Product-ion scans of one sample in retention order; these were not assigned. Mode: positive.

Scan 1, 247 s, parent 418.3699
mass=88.112, height=10
mass=163.119, height=9
mass=383.314, height=11
mass=383.330, height=22
mass=401.338, height=100

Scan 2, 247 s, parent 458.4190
mass=88.114, height=100
mass=123.121, height=8
mass=132.138, height=8
mass=137.094, height=16
mass=175.150, height=14
mass=219.212, height=10
mass=313.264, height=18
mass=398.296, height=7
mass=405.368, height=14
mass=423.355, height=96
mass=423.377, height=14
mass=441.269, height=14
mass=441.328, height=29
mass=441.363, height=22
mass=441.379, height=36

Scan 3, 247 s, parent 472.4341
mass=177.160, height=7
mass=351.258, height=9
mass=352.238, height=19
mass=352.259, height=93
mass=405.366, height=30
mass=413.256, height=41
mass=413.274, height=30
mass=414.269, height=100
mass=457.301, height=96

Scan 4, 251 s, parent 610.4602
mass=119.084, height=3
mass=137.096, height=3
mass=159.115, height=2
mass=171.117, height=4
mass=209.137, height=2
mass=223.152, height=4
mass=265.192, height=4
mass=267.001, height=3
mass=281.050, height=5
mass=295.203, height=2
mass=355.068, height=17
mass=361.246, height=4
mass=371.109, height=2
mass=427.306, height=12
mass=481.338, height=5
mass=485.324, height=5
mass=489.067, height=3
mass=549.954, height=3
mass=565.401, height=100
mass=593.268, height=4
mass=593.282, height=12
mass=610.462, height=68

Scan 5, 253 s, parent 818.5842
mass=184.073, height=10
mass=633.502, height=2
mass=718.500, height=1
mass=782.543, height=1
mass=800.574, height=15
mass=818.583, height=100

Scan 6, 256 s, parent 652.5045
mass=88.114, height=32
mass=100.114, height=1
mass=184.072, height=2
mass=261.112, height=2
mass=262.114, height=7
mass=413.268, height=12
mass=417.254, height=5
mass=607.304, height=25
mass=617.487, height=4
mass=617.521, height=2
mass=634.378, height=2
mass=634.431, height=2
mass=635.356, height=2
mass=635.450, height=16
mass=650.353, height=2
mass=652.503, height=100

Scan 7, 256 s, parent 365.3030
mass=84.084, height=2
mass=137.136, height=2
mass=149.122, height=2
mass=152.045, height=1
mass=180.070, height=1
mass=195.082, height=2
mass=203.056, height=4
mass=222.123, height=2
mass=223.142, height=2
mass=225.159, height=2
mass=254.158, height=2
mass=264.128, height=7
mass=281.155, height=9
mass=281.189, height=2
mass=282.125, height=3
mass=282.183, height=2
mass=305.010, height=1
mass=305.106, height=5
mass=305.162, height=4
mass=323.201, height=5
mass=330.256, height=2
mass=365.303, height=100

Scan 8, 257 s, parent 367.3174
mass=59.066, height=2
mass=88.115, height=3
mass=89.116, height=2
mass=127.087, height=2
mass=223.116, height=4
mass=224.121, height=2
mass=241.186, height=2
mass=247.045, height=2
mass=262.961, height=2
mass=263.019, height=4
mass=266.088, height=2
mass=266.149, height=4
mass=279.095, height=8
mass=280.091, height=10
mass=280.109, height=3
mass=280.204, height=3
mass=284.114, height=4
mass=306.994, height=6
mass=307.159, height=4
mass=325.198, height=2
mass=349.352, height=2
mass=367.317, height=100

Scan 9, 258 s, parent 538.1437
mass=128.951, height=6
mass=207.030, height=63
mass=223.065, height=95
mass=225.041, height=9
mass=265.029, height=6
mass=281.052, height=100
mass=297.074, height=4
mass=297.085, height=12
mass=297.097, height=4
mass=299.062, height=28
mass=415.030, height=9
mass=475.931, height=5
mass=475.980, height=22
mass=521.100, height=20
mass=521.120, height=37
mass=538.151, height=38

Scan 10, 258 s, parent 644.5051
mass=109.104, height=4
mass=155.109, height=4
mass=229.142, height=8
mass=261.191, height=7
mass=313.264, height=5
mass=313.272, height=5
mass=353.224, height=25
mass=369.237, height=6
mass=371.246, height=40
mass=426.239, height=6
mass=437.348, height=6
mass=455.369, height=38
mass=459.277, height=15
mass=459.294, height=7
mass=467.370, height=58
mass=481.385, height=9
mass=515.287, height=5
mass=536.112, height=7
mass=595.381, height=6
mass=603.194, height=10
mass=609.466, height=100
mass=627.421, height=10

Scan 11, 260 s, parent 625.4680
mass=59.065, height=6
mass=224.060, height=3
mass=272.216, height=2
mass=440.114, height=7
mass=496.172, height=5
mass=510.187, height=5
mass=552.237, height=5
mass=565.102, height=3
mass=565.318, height=4
mass=581.253, height=3
mass=608.294, height=72
mass=625.467, height=100

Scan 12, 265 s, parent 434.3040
mass=88.115, height=1
mass=171.099, height=1
mass=173.086, height=7
mass=188.095, height=4
mass=188.112, height=5
mass=216.136, height=19
mass=351.192, height=2
mass=351.254, height=7
mass=371.947, height=7
mass=378.245, height=18
mass=417.167, height=23
mass=434.304, height=100

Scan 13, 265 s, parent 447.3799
mass=149.097, height=6
mass=166.087, height=3
mass=177.087, height=5
mass=177.095, height=8
mass=181.046, height=2
mass=191.149, height=2
mass=205.126, height=4
mass=387.351, height=30
mass=401.385, height=9
mass=411.354, height=5
mass=412.311, height=3
mass=429.254, height=2
mass=429.375, height=79
mass=429.408, height=3
mass=430.366, height=4
mass=447.382, height=100

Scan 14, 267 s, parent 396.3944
mass=59.064, height=85
mass=88.112, height=3
mass=109.099, height=5
mass=295.196, height=6
mass=396.399, height=100

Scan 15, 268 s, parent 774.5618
mass=184.073, height=15
mass=185.077, height=1
mass=633.500, height=1
mass=633.526, height=1
mass=756.547, height=28
mass=774.553, height=100

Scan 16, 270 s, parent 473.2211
mass=147.020, height=11
mass=147.116, height=3
mass=165.031, height=4
mass=210.991, height=3
mass=229.001, height=4
mass=305.033, height=5
mass=361.094, height=10
mass=417.158, height=100
mass=473.220, height=46

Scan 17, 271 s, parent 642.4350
mass=105.072, height=3
mass=119.085, height=19
mass=129.053, height=3
mass=239.235, height=6
mass=357.267, height=3
mass=369.227, height=9
mass=385.293, height=16
mass=453.355, height=7
mass=467.364, height=6
mass=487.336, height=9
mass=491.340, height=2
mass=505.354, height=26
mass=625.319, height=4
mass=625.410, height=100
mass=642.436, height=55

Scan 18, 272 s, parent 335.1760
mass=57.071, height=5
mass=57.084, height=2
mass=121.099, height=4
mass=149.021, height=26
mass=213.165, height=19
mass=243.171, height=21
mass=252.084, height=5
mass=271.201, height=100
mass=277.132, height=17
mass=279.108, height=11
mass=281.135, height=11
mass=283.145, height=11

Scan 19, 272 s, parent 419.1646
mass=57.073, height=5
mass=71.089, height=10
mass=127.145, height=12
mass=149.026, height=23
mass=167.026, height=7
mass=275.159, height=22
mass=275.169, height=9
mass=275.176, height=5
mass=293.168, height=7
mass=337.172, height=23
mass=419.163, height=100

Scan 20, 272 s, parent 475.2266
mass=147.019, height=10
mass=147.114, height=4
mass=148.023, height=9
mass=165.033, height=4
mass=223.047, height=2
mass=228.998, height=9
mass=230.005, height=4
mass=271.214, height=6
mass=279.111, height=10
mass=305.024, height=12
mass=307.040, height=7
mass=335.176, height=5
mass=361.097, height=10
mass=362.097, height=9
mass=363.106, height=2
mass=417.165, height=40
mass=418.148, height=9
mass=418.163, height=30
mass=419.167, height=100
mass=475.226, height=79

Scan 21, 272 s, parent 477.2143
mass=147.022, height=2
mass=159.079, height=3
mass=197.126, height=2
mass=213.164, height=3
mass=215.142, height=11
mass=223.050, height=14
mass=241.062, height=3
mass=243.173, height=3
mass=271.207, height=14
mass=279.112, height=29
mass=305.036, height=14
mass=335.175, height=49
mass=361.097, height=33
mass=417.157, height=100

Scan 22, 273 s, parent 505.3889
mass=207.139, height=7
mass=263.199, height=5
mass=277.215, height=8
mass=347.286, height=11
mass=403.353, height=14
mass=417.138, height=9
mass=417.369, height=14
mass=427.364, height=9
mass=445.365, height=11
mass=445.386, height=3
mass=505.392, height=100

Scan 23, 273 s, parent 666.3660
mass=335.176, height=2
mass=433.154, height=2
mass=453.121, height=2
mass=509.182, height=11
mass=565.245, height=8
mass=621.307, height=91
mass=666.364, height=100

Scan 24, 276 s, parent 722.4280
mass=102.129, height=19
mass=433.156, height=2
mass=509.181, height=6
mass=565.245, height=5
mass=621.307, height=80
mass=722.422, height=100

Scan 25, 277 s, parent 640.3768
mass=223.051, height=3
mass=224.055, height=3
mass=272.209, height=2
mass=279.114, height=3
mass=280.118, height=3
mass=335.176, height=2
mass=336.180, height=4
mass=337.184, height=3
mass=454.125, height=4
mass=455.128, height=6
mass=509.183, height=2
mass=510.188, height=14
mass=511.190, height=25
mass=566.251, height=7
mass=567.253, height=25
mass=622.314, height=6
mass=623.314, height=100

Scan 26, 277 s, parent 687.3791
mass=359.189, height=2
mass=627.315, height=100
mass=645.330, height=15
mass=646.305, height=18

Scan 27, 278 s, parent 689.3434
mass=69.048, height=15
mass=496.393, height=1
mass=629.310, height=9
mass=629.345, height=4
mass=647.335, height=2
mass=689.348, height=100

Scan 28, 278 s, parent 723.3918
mass=102.128, height=31
mass=103.087, height=4
mass=103.133, height=6
mass=510.186, height=7
mass=565.239, height=2
mass=566.266, height=2
mass=621.308, height=19
mass=622.311, height=100

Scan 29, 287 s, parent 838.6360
mass=184.074, height=2
mass=217.102, height=4
mass=227.126, height=4
mass=363.287, height=3
mass=421.255, height=3
mass=509.386, height=8
mass=521.341, height=9
mass=615.488, height=6
mass=621.304, height=2
mass=633.488, height=3
mass=663.487, height=3
mass=679.471, height=4
mass=679.499, height=3
mass=687.530, height=9
mass=703.509, height=6
mass=785.546, height=2
mass=785.586, height=11
mass=803.589, height=13
mass=803.614, height=7
mass=820.631, height=3
mass=821.602, height=6
mass=838.632, height=100

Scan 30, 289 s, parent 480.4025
mass=137.060, height=2
mass=193.121, height=2
mass=277.216, height=4
mass=385.346, height=9
mass=399.359, height=8
mass=403.357, height=11
mass=417.372, height=13
mass=427.354, height=8
mass=445.364, height=100
mass=463.376, height=4
mass=480.405, height=8

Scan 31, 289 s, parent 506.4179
mass=88.112, height=62
mass=139.077, height=10
mass=151.076, height=20
mass=163.077, height=5
mass=278.173, height=9
mass=305.206, height=14
mass=334.280, height=30
mass=347.287, height=10
mass=386.346, height=27
mass=400.360, height=33
mass=404.364, height=56
mass=404.372, height=28
mass=410.362, height=11
mass=418.377, height=78
mass=445.362, height=12
mass=446.364, height=100
mass=504.771, height=6

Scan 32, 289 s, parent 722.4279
mass=60.085, height=1
mass=100.115, height=1
mass=101.110, height=5
mass=102.107, height=1
mass=102.129, height=22
mass=490.374, height=1
mass=509.196, height=2
mass=621.305, height=16
mass=621.333, height=2
mass=662.386, height=1
mass=662.479, height=2
mass=722.424, height=100

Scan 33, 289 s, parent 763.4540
mass=143.111, height=3
mass=143.127, height=2
mass=143.155, height=100
mass=227.199, height=7
mass=309.274, height=5
mass=746.879, height=5
mass=755.027, height=7

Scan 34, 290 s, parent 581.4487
mass=59.065, height=18
mass=133.087, height=2
mass=155.103, height=1
mass=309.283, height=2
mass=427.129, height=2
mass=445.349, height=2
mass=521.257, height=2
mass=521.436, height=7
mass=523.376, height=4
mass=581.448, height=100

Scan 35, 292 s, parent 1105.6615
mass=485.356, height=18
mass=643.292, height=100
mass=1087.687, height=2
mass=1105.664, height=72

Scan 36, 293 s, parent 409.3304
mass=137.060, height=10
mass=145.100, height=2
mass=149.022, height=60
mass=150.028, height=20
mass=151.075, height=9
mass=179.111, height=7
mass=191.105, height=45
mass=233.156, height=11
mass=279.199, height=3
mass=391.299, height=11
mass=392.289, height=26
mass=409.328, height=100

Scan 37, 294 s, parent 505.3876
mass=193.118, height=3
mass=291.197, height=4
mass=417.369, height=5
mass=445.299, height=15
mass=445.345, height=15
mass=445.368, height=88
mass=505.383, height=100

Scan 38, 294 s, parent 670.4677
mass=88.118, height=3
mass=481.365, height=4
mass=481.388, height=2
mass=519.368, height=2
mass=607.393, height=6
mass=617.501, height=12
mass=625.403, height=34
mass=635.463, height=4
mass=635.502, height=8
mass=653.443, height=6
mass=653.495, height=17
mass=670.471, height=100

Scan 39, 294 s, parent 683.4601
mass=59.065, height=10
mass=109.102, height=2
mass=383.249, height=13
mass=409.257, height=12
mass=410.257, height=19
mass=468.363, height=7
mass=468.394, height=2
mass=493.386, height=12
mass=493.411, height=5
mass=494.390, height=51
mass=511.196, height=7
mass=567.233, height=8
mass=567.260, height=8
mass=621.271, height=22
mass=622.309, height=8
mass=623.307, height=61
mass=666.478, height=23
mass=683.467, height=100

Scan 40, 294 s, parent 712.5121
mass=88.113, height=7
mass=89.117, height=1
mass=309.269, height=3
mass=309.282, height=9
mass=707.965, height=4
mass=712.510, height=100

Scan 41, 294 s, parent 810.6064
mass=171.095, height=1
mass=184.075, height=2
mass=227.127, height=6
mass=293.213, height=14
mass=310.266, height=1
mass=311.222, height=1
mass=465.356, height=3
mass=483.370, height=13
mass=519.327, height=10
mass=537.344, height=28
mass=605.479, height=19
mass=748.399, height=2
mass=757.552, height=7
mass=757.601, height=3
mass=775.567, height=55
mass=792.594, height=3
mass=793.551, height=6
mass=793.595, height=6
mass=810.602, height=100

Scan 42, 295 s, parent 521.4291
mass=59.062, height=35
mass=88.115, height=8
mass=103.134, height=2
mass=185.151, height=3
mass=186.161, height=3
mass=521.426, height=100

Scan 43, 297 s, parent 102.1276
mass=58.069, height=8
mass=60.048, height=55
mass=60.085, height=15
mass=72.083, height=2
mass=74.098, height=5
mass=102.130, height=100

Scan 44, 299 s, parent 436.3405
mass=84.083, height=3
mass=113.129, height=10
mass=149.023, height=100
mass=167.031, height=24
mass=275.163, height=8
mass=279.152, height=8
mass=391.281, height=87
mass=419.304, height=34
mass=419.341, height=9

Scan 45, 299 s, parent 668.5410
mass=149.132, height=3
mass=159.078, height=2
mass=227.122, height=4
mass=251.045, height=2
mass=259.199, height=3
mass=269.168, height=2
mass=277.218, height=3
mass=307.111, height=7
mass=339.285, height=9
mass=351.249, height=7
mass=363.171, height=18
mass=493.393, height=8
mass=533.424, height=9
mass=615.503, height=13
mass=615.525, height=3
mass=622.307, height=6
mass=623.317, height=51
mass=627.283, height=3
mass=633.510, height=15
mass=651.379, height=100
mass=651.434, height=2
mass=668.533, height=11

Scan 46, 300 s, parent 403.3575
mass=109.062, height=6
mass=112.051, height=6
mass=137.063, height=63
mass=143.075, height=10
mass=189.124, height=4
mass=203.139, height=8
mass=354.306, height=16
mass=361.223, height=16
mass=386.335, height=5
mass=386.349, height=11
mass=403.353, height=100

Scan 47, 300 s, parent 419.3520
mass=57.074, height=1
mass=71.090, height=2
mass=85.103, height=1
mass=125.060, height=1
mass=127.148, height=2
mass=141.054, height=2
mass=149.024, height=29
mass=153.055, height=32
mass=275.159, height=5
mass=293.168, height=2
mass=336.182, height=1
mass=402.230, height=1
mass=419.351, height=100

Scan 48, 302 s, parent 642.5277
mass=133.098, height=3
mass=269.171, height=11
mass=277.213, height=6
mass=293.210, height=6
mass=309.279, height=5
mass=313.277, height=42
mass=351.237, height=3
mass=369.236, height=4
mass=369.261, height=8
mass=411.355, height=4
mass=467.373, height=47
mass=483.388, height=3
mass=507.406, height=100
mass=589.456, height=5
mass=589.484, height=41
mass=605.476, height=6
mass=606.486, height=8
mass=607.483, height=67
mass=625.297, height=6
mass=625.334, height=8
mass=625.392, height=4
mass=625.411, height=20

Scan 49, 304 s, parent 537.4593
mass=59.064, height=100
mass=222.091, height=6
mass=281.037, height=5
mass=281.047, height=10
mass=282.051, height=25
mass=282.067, height=7
mass=326.972, height=7
mass=400.030, height=8
mass=416.048, height=10
mass=429.369, height=4
mass=433.364, height=6
mass=450.249, height=6
mass=455.314, height=43
mass=461.292, height=13
mass=461.312, height=4
mass=461.389, height=17
mass=461.416, height=6
mass=462.309, height=9
mass=463.313, height=6
mass=477.371, height=20
mass=504.098, height=34
mass=520.226, height=5

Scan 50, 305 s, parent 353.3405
mass=59.065, height=77
mass=127.085, height=83
mass=157.128, height=61
mass=176.981, height=22
mass=183.107, height=22
mass=210.151, height=24
mass=224.172, height=49
mass=236.204, height=100
mass=252.124, height=26
mass=252.144, height=65
mass=252.208, height=39
mass=270.102, height=67
mass=276.981, height=54
mass=280.091, height=27
mass=290.992, height=55
mass=293.071, height=28
mass=293.179, height=42
mass=295.145, height=28
mass=295.184, height=56
mass=311.170, height=43
mass=335.040, height=30
mass=336.257, height=50

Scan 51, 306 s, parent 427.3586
mass=59.062, height=2
mass=69.074, height=2
mass=101.111, height=2
mass=165.092, height=19
mass=175.072, height=2
mass=177.085, height=2
mass=177.167, height=2
mass=185.116, height=2
mass=202.090, height=2
mass=205.121, height=9
mass=216.111, height=2
mass=217.125, height=2
mass=231.133, height=4
mass=307.087, height=2
mass=309.225, height=2
mass=366.950, height=2
mass=385.345, height=5
mass=399.315, height=7
mass=399.334, height=1
mass=409.348, height=2
mass=410.382, height=5
mass=427.353, height=100

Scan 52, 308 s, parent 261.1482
mass=98.974, height=100
mass=98.984, height=17
mass=99.980, height=46
mass=140.005, height=20
mass=159.036, height=32
mass=160.003, height=11
mass=160.032, height=26
mass=160.044, height=32
mass=219.101, height=50

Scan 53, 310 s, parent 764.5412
mass=143.156, height=63
mass=144.146, height=5
mass=144.161, height=12
mass=219.168, height=10
mass=221.151, height=8
mass=311.259, height=63
mass=313.281, height=43
mass=337.273, height=42
mass=339.287, height=100
mass=465.279, height=12
mass=575.497, height=16
mass=579.540, height=7
mass=621.301, height=34
mass=623.528, height=4
mass=691.392, height=7
mass=704.322, height=8
mass=729.504, height=19
mass=729.565, height=8
mass=746.536, height=8
mass=747.507, height=72
mass=747.532, height=19
mass=755.915, height=4

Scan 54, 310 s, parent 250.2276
mass=59.061, height=2
mass=59.068, height=5
mass=81.076, height=8
mass=88.111, height=1
mass=123.084, height=5
mass=124.087, height=24
mass=125.106, height=5
mass=166.130, height=49
mass=208.177, height=53
mass=215.091, height=2
mass=250.225, height=100

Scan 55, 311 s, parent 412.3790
mass=83.085, height=3
mass=100.109, height=31
mass=156.134, height=18
mass=230.254, height=26
mass=395.373, height=23
mass=412.382, height=100

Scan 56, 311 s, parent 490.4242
mass=100.114, height=60
mass=165.091, height=100
mass=417.236, height=8
mass=455.337, height=17
mass=473.363, height=34

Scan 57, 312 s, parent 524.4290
mass=107.050, height=18
mass=108.053, height=8
mass=116.061, height=6
mass=131.085, height=26
mass=132.135, height=5
mass=133.068, height=7
mass=145.060, height=5
mass=147.078, height=5
mass=159.022, height=33
mass=159.080, height=77
mass=160.083, height=32
mass=215.074, height=12
mass=215.086, height=15
mass=227.163, height=15
mass=229.182, height=14
mass=311.256, height=20
mass=335.256, height=5
mass=337.271, height=31
mass=461.363, height=12
mass=489.388, height=100
mass=489.417, height=6
mass=507.413, height=38

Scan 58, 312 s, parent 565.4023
mass=119.083, height=5
mass=133.067, height=15
mass=139.113, height=7
mass=145.099, height=5
mass=157.100, height=3
mass=169.094, height=3
mass=173.092, height=3
mass=183.116, height=3
mass=195.120, height=2
mass=203.140, height=30
mass=211.146, height=3
mass=215.149, height=5
mass=220.177, height=8
mass=229.149, height=3
mass=261.166, height=9
mass=281.182, height=4
mass=335.241, height=5
mass=363.266, height=14
mass=505.331, height=4
mass=509.185, height=5
mass=547.398, height=4
mass=565.395, height=100

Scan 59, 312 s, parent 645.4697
mass=216.120, height=1
mass=485.352, height=2
mass=645.466, height=100

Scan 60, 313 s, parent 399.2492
mass=57.073, height=4
mass=128.952, height=2
mass=199.070, height=22
mass=256.965, height=11
mass=299.162, height=42
mass=299.182, height=6
mass=338.967, height=3
mass=382.349, height=7
mass=399.247, height=100

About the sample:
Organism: Homo sapiens
Material: white adipose tissue
Method: positive ion mode
Dose: 1 uM
Time: 7 days
Data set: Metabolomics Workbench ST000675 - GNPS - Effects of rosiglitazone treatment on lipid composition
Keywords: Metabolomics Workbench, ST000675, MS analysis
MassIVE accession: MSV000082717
